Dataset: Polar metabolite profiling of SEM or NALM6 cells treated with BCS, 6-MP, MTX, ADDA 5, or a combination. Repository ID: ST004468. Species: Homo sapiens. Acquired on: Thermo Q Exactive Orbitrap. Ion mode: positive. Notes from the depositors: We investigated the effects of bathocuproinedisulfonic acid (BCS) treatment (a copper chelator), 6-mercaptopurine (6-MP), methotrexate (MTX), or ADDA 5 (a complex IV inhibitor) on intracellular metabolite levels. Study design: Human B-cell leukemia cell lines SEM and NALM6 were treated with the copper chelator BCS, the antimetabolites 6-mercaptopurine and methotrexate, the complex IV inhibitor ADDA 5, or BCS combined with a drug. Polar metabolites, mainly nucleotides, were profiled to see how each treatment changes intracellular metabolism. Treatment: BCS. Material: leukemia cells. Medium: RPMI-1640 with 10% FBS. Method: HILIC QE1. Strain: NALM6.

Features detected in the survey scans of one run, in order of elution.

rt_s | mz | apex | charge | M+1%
654 | 433.330 | 7.3e4 | - | -
654 | 275.050 | 6.0e4 | - | -
654 | 156.138 | 5.6e4 | - | -
654 | 267.118 | 5.5e4 | - | -
654 | 163.071 | 5.5e4 | - | -
654 | 150.066 | 4.5e4 | - | -
655 | 347.071 | 4.9e5 | - | -
655 | 537.037 | 3.0e5 | 1 | 24
655 | 216.050 | 2.9e5 | - | -
655 | 124.096 | 2.4e5 | - | -
655 | 124.069 | 8.3e4 | - | -
655 | 366.085 | 7.2e4 | - | -
655 | 123.079 | 7.1e4 | - | -
655 | 208.060 | 6.1e4 | - | -
655 | 474.085 | 5.8e4 | - | -
657 | 124.082 | 8.9e5 | - | -
657 | 236.124 | 5.5e5 | - | -
657 | 346.087 | 2.6e5 | - | -
657 | 598.000 | 2.4e5 | 1 | 28
657 | 124.123 | 2.2e5 | - | -
657 | 174.997 | 2.1e5 | - | -
657 | 336.092 | 1.0e5 | - | -
657 | 448.119 | 9.5e4 | - | -
657 | 268.066 | 9.3e4 | - | -
657 | 363.066 | 8.6e4 | - | -
657 | 144.029 | 7.0e4 | - | -
657 | 212.066 | 6.9e4 | - | -
657 | 354.227 | 6.7e4 | - | -
657 | 475.083 | 6.0e4 | - | -
657 | 123.100 | 5.8e4 | - | -
657 | 477.083 | 5.7e4 | - | -
657 | 437.091 | 5.2e4 | - | -
657 | 231.097 | 5.1e4 | - | -
657 | 168.069 | 5.0e4 | - | -
658 | 125.092 | 1.8e5 | - | -
658 | 260.040 | 1.7e5 | - | -
658 | 211.018 | 1.6e5 | - | -
658 | 314.107 | 1.6e5 | - | -
658 | 238.037 | 9.7e4 | - | -
658 | 513.119 | 8.4e4 | - | -
